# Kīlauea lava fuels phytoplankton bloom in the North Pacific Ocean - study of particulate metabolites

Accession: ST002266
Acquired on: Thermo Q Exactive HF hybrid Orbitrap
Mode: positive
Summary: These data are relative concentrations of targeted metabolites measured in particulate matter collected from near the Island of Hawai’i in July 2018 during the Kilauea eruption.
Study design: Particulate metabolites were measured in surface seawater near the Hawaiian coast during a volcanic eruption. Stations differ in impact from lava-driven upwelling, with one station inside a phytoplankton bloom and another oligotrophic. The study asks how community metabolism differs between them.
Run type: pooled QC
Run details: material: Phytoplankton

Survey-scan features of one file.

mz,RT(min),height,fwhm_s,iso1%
131.9743,10.63,3.2e4,7,-
149.9880,10.63,3.1e4,55,-
92.0374,10.64,3.2e5,14,-
187.1264,10.64,9.9e4,9,-
228.2322,10.64,8.4e4,8,-
198.1853,10.64,8.1e4,15,-
182.0273,10.64,4.6e4,16,-
95.0496,10.65,2.1e5,10,-
370.0665,10.65,1.4e5,18,-
209.0770,10.65,1.3e5,15,-
148.1120,10.65,1.1e5,15,-
167.5484,10.65,1.1e5,19,-
172.1526,10.65,7.3e4,16,-
196.5496,10.65,6.8e4,9,-
180.5742,10.65,4.7e4,6,-
178.0356,10.65,3.5e4,10,-
239.2005,10.65,3.5e4,11,-
209.5731,10.65,3.3e4,9,-
158.0965,10.65,3.1e4,8,-
98.5125,10.65,5.8e5,19,-
123.0459,10.65,3.0e5,420,-
123.5453,10.65,1.4e5,313,-
101.9800,10.65,1.3e5,3,-
213.9252,10.65,8.5e4,4,60
344.8098,10.65,4.3e4,57,-
113.5177,10.65,3.9e4,19,-
189.0648,10.65,3.8e4,29,-
233.9667,10.65,3.5e4,14,-
221.1537,10.65,3.3e4,6,-
133.0330,10.65,3.2e4,4,-
125.0452,10.66,7.2e4,16,-
190.0581,10.66,5.3e4,6,-
343.1541,10.67,2.4e5,7,19
94.5460,10.67,2.4e5,29,-
388.2119,10.67,6.7e4,7,-
90.0088,10.67,4.1e4,6,-
213.2825,10.67,3.1e4,8,-
163.0754,10.68,5.3e5,7,12
365.1361,10.68,2.4e5,6,22
360.1806,10.68,1.6e5,5,26
274.0896,10.68,6.0e4,9,-
142.0039,10.68,4.4e4,27,-
279.1592,10.69,3.2e5,7,18
105.0338,10.69,1.0e5,7,-
301.1410,10.69,3.7e4,5,-
90.5264,10.70,4.7e5,6,-
214.2532,10.70,7.6e4,10,-
103.5323,10.70,5.6e4,18,-
110.0812,10.70,5.1e4,5,-
167.1259,10.70,3.8e4,12,-
92.5228,10.71,4.0e4,4,-
95.0443,10.71,2.9e5,7,-
277.1799,10.71,7.7e4,7,-
179.1259,10.71,3.7e4,93,-
140.1434,10.71,3.2e4,34,-
143.0485,10.72,3.5e4,8,-
134.0965,10.72,3.4e4,39,-
118.0473,10.72,3.2e4,12,-
147.0309,10.73,4.6e5,487,-
95.0451,10.73,2.7e5,3,-
205.0860,10.73,3.9e4,7,-
142.9964,10.73,3.6e4,11,-
121.1014,10.73,3.2e4,7,-
181.0715,10.73,3.1e4,11,-
201.0110,10.75,6.2e4,237,-
336.3107,10.75,4.7e4,5,-
492.3238,10.75,3.7e4,2,-
220.0789,10.75,3.5e4,18,-
475.2978,10.75,6.6e4,3,35
341.2663,10.75,4.5e4,3,-
125.0451,10.75,4.5e4,3,-
319.2845,10.75,3.4e4,4,-
117.9549,10.76,3.4e4,5,-
210.1126,10.77,3.2e4,10,-
275.2582,10.78,7.4e4,3,-
115.0158,10.78,3.6e4,9,-
199.0536,10.79,6.1e4,21,-
142.9386,10.79,3.3e4,8,-
119.0687,10.80,4.0e5,54,-
95.0496,10.80,1.7e5,8,-
199.1694,10.80,3.1e4,13,-
101.9810,10.82,4.4e4,4,-
213.0184,10.82,3.1e4,24,-
90.0089,10.83,4.4e4,4,-
115.0591,10.83,3.6e4,10,-
90.5264,10.83,4.6e5,7,-
95.0443,10.83,2.9e5,6,-
102.0917,10.83,1.1e5,8,-
92.5228,10.84,3.2e4,3,-
317.9398,10.84,6.8e4,181,-
213.9243,10.84,5.1e4,4,-
370.2951,10.86,3.4e4,5,-
101.7686,10.87,3.2e4,5,-
122.6184,10.88,5.5e4,4,-
209.5730,10.88,3.6e4,8,-
389.1115,10.88,3.3e4,2,-
109.9596,10.88,5.1e4,7,-
214.2540,10.88,4.7e4,4,-
304.6904,10.89,3.3e4,7,-
210.0354,10.90,3.0e4,45,-
